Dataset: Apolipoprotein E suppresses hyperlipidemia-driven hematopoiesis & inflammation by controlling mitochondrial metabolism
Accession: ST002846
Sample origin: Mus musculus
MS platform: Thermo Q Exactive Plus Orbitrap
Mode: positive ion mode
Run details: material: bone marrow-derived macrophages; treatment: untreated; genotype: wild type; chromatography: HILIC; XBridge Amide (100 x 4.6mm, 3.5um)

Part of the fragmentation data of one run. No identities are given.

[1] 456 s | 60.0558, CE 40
[59.0685:0.01,60.0447:0.42,60.0559:1.00,60.0811:0.60]

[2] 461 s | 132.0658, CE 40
[69.0701:0.02,86.0965:1.00]

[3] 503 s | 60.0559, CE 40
[54.0951:0.01,56.7763:0.01,60.0558:1.00]

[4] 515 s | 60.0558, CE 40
[60.0447:1.00,60.0558:0.24,60.0810:0.02]

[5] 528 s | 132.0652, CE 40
[69.0699:0.06,86.0964:1.00]

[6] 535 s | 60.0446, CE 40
[52.9854:1.00,55.2980:0.84]

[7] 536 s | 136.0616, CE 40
[91.0539:0.05,136.0619:1.00]

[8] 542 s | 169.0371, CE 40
[77.0199:0.04,94.9298:0.09,96.1040:0.04,110.0072:0.29,114.1401:0.04,122.9622:0.04,128.0178:1.00,152.0719:0.05]

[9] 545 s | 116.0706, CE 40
[70.0652:1.00,116.0707:0.29]

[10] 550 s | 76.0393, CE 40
[58.0653:1.00]

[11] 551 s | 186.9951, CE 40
[53.5949:0.03,54.8094:0.03,62.5003:0.03,104.9923:1.00,109.6939:0.03]

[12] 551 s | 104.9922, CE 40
[60.4299:0.89,62.6921:0.94,62.8746:0.86,70.9803:0.87,72.1703:1.00,83.6641:0.96,86.4201:0.89,87.2093:0.99]

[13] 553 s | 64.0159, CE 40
[51.4263:0.78,51.4287:0.71,53.0309:0.88,53.5089:0.72,54.6562:0.89,55.2611:0.79,57.1506:1.00,58.1983:0.69,58.3533:0.93,58.3646:0.82,58.4783:0.80,58.5063:0.76,59.0894:0.80,59.9207:0.78,61.4040:0.75,62.1612:0.82,62.2465:0.80,62.4481:0.91]

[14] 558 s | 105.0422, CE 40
[103.8722:1.00]

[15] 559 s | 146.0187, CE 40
[56.3736:0.07,60.5711:0.08,65.2801:0.07,91.8514:0.13,103.7080:0.08,104.9922:1.00,107.4008:0.08]

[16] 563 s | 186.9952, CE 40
[55.5109:0.03,64.6594:0.03,91.8504:0.07,104.9924:1.00,178.5502:0.03]

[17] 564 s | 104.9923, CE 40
[51.5187:0.99,56.1911:0.76,68.1726:1.00,99.6908:0.93]

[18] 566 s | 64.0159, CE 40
[50.5337:0.94,52.1602:0.75,52.6633:0.77,52.7568:0.82,53.3288:1.00,54.0533:0.82,55.5182:0.77,55.7090:0.76,55.7749:0.90,56.8490:0.75,57.7359:0.81,57.7402:0.85,57.9210:0.83,58.1112:0.87,58.6261:0.83,58.6809:0.77,59.8895:0.77,60.8298:0.76]

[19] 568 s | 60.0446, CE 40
[53.7652:1.00]

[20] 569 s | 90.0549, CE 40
[72.0810:1.00,90.0551:0.25]

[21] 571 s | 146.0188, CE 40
[56.0081:0.06,58.7192:0.06,104.9923:1.00,126.2670:0.07]

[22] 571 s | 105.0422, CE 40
[50.9668:0.38,53.0638:0.36,64.0159:1.00,66.0744:0.36,72.9453:0.38,73.0750:0.32,75.9795:0.45,79.0646:0.38,83.9397:0.33,84.8946:0.38,85.0802:0.36,86.0825:0.35,87.0678:0.42]

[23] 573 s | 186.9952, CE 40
[64.2879:0.07,67.4983:0.06,104.9924:1.00,105.9958:0.84,117.4662:0.07,132.8463:0.08]

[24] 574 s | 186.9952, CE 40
[54.2570:0.03,61.5598:0.03,64.1977:0.04,68.8071:0.03,73.3461:0.03,75.5976:0.05,91.8505:0.05,92.4530:0.04,104.9924:1.00,168.2003:0.04]

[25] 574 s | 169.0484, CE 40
[53.5451:0.85,61.3838:0.81,77.1080:0.85,117.0555:0.97,117.0635:1.00]

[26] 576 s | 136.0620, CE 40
[59.7308:0.07,60.2619:0.06,65.1294:0.06,69.4272:0.07,76.7967:0.06,79.7890:0.06,96.0092:0.07,123.3912:0.07,127.4636:0.06,136.0618:1.00]

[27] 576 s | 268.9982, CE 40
[51.1374:0.01,60.7052:0.01,92.1149:0.02,92.7929:0.01,103.7862:0.01,104.9924:1.00,105.9957:0.45,117.3553:0.01,166.3298:0.01,172.7099:0.01]

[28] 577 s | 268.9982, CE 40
[69.4646:0.01,70.5830:0.01,78.6493:0.01,104.9924:1.00,163.7011:0.01,208.4245:0.01]

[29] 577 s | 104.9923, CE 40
[53.7992:0.91,61.1185:1.00,66.7999:0.93]

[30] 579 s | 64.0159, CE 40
[51.0854:0.78,61.4511:1.00]

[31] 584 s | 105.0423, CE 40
[54.1407:0.56,63.6583:0.59,64.0160:1.00,64.4939:0.59,68.8609:0.62,70.1122:0.67,89.4371:0.67]

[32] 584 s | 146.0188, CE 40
[56.0630:0.06,57.7366:0.08,70.3475:0.07,81.7029:0.09,90.3057:0.08,104.9923:1.00,115.5883:0.08,115.6340:0.08]

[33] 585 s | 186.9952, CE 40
[55.4631:0.03,58.3692:0.03,62.6031:0.03,71.4298:0.03,82.4298:0.04,89.4430:0.04,91.8512:0.05,104.9924:1.00,112.4806:0.04,181.7149:0.04]

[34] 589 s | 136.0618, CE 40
[53.9603:0.05,66.2270:0.06,79.7685:0.06,134.2630:0.06,136.0619:1.00]

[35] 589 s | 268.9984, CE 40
[104.9924:1.00,154.1206:0.01,193.8748:0.01]

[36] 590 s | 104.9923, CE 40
[56.0280:0.79,56.6172:0.64,60.4514:0.77,63.3486:0.71,73.0486:0.83,91.8516:1.00,95.0475:0.81]

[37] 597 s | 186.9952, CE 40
[53.6681:0.03,53.7962:0.03,62.4947:0.04,90.8776:0.03,104.9924:1.00]

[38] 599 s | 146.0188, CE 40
[87.9167:0.08,92.0708:0.08,104.9923:1.00,106.0962:0.11]

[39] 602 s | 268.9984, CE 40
[104.9924:1.00]

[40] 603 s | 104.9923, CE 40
[53.0948:0.96,57.2085:1.00,57.2389:0.92]

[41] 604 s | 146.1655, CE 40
[58.4568:0.04,60.2622:0.05,63.1397:0.05,65.1821:0.05,68.6829:0.05,91.7485:0.06,95.4204:0.05,104.9924:1.00,143.8796:0.05]

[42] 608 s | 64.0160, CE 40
[50.4331:0.87,50.4842:1.00,51.2404:0.88,51.6024:0.91,54.2660:0.97,54.4962:0.83,54.5335:0.95,56.5777:0.84,56.7295:0.92,57.8738:0.89,58.0240:0.97,59.8542:0.94,60.0328:0.88,60.9089:0.96,61.3028:0.95,61.5863:0.97,61.9803:0.89,62.2400:0.99]

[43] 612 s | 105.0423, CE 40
[50.8685:0.53,53.3167:0.53,55.9056:0.51,64.0160:0.90,64.6950:0.60,72.6495:0.58,91.8504:1.00,96.7832:0.59,98.2133:0.68]

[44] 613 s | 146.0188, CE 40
[58.0280:0.07,70.3339:0.07,82.3649:0.06,83.3977:0.08,104.9923:1.00,131.5919:0.07]

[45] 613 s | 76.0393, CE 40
[63.3115:1.00]

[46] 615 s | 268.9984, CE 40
[63.6181:0.01,72.1179:0.01,73.1175:0.01,95.7779:0.01,100.2307:0.02,104.9924:1.00,140.1484:0.01,154.4897:0.01,161.0415:0.01,209.4332:0.01]

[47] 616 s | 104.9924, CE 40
[50.3888:0.69,53.3009:0.64,74.2583:0.74,83.2788:0.85,91.8489:1.00,100.4541:0.82,100.9881:0.78]

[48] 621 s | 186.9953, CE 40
[90.9339:0.04,104.9924:1.00,137.9230:0.04,138.9440:0.04]

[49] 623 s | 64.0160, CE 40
[52.0803:0.80,52.3164:0.82,52.8929:0.83,54.5245:0.84,55.0036:0.88,56.1674:0.83,56.7958:0.81,57.4089:0.81,57.6428:0.84,57.6840:0.86,58.4588:1.00,58.4616:0.79,59.0671:0.80,59.6900:0.86,60.2584:0.99,60.2740:0.99,60.3280:0.86,60.3967:0.90]

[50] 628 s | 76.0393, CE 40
[71.0337:1.00]

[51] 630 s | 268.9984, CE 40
[86.4969:0.01,91.8520:0.01,102.7087:0.01,103.5353:0.01,104.9923:1.00,137.5157:0.01,160.4050:0.01]

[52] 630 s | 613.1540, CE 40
[86.0965:0.05,104.1070:0.45,104.9923:1.00,105.1104:0.11,120.0032:0.15,120.9663:0.90,128.9536:0.06,164.9294:0.02,186.9952:0.51,191.0399:0.22,192.0441:0.04,198.9744:0.10,202.9693:0.28,221.0186:0.40,222.0221:0.12,280.0923:0.09,281.0956:0.06,318.9857:0.04]

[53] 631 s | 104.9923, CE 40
[54.4447:0.80,60.4772:0.81,66.0484:0.99,66.6197:0.98,68.6249:1.00,96.6487:0.92]

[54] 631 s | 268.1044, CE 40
[62.9820:0.03,104.9923:1.00,136.0620:0.04]

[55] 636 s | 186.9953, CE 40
[65.9183:0.04,95.9846:0.04,104.9924:1.00]

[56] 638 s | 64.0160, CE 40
[52.3046:1.00,53.7521:0.83,55.6290:0.89,56.3556:0.85,59.0004:0.97]

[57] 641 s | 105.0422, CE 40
[62.4685:0.54,64.0159:1.00,84.4605:0.47]

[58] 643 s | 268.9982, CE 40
[104.9923:1.00,105.9110:0.01,107.9262:0.01,267.0117:0.01]

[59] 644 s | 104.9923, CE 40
[51.8373:0.85,60.4692:0.82,66.3314:0.94,80.8933:0.92,91.1642:0.96,95.0806:1.00]

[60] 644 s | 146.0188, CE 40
[53.8247:0.06,54.8162:0.07,63.8285:0.08,65.1445:0.07,67.8398:0.07,68.9524:0.07,78.7485:0.08,102.1837:0.07,104.9925:1.00,111.8218:0.07,121.9057:0.08]
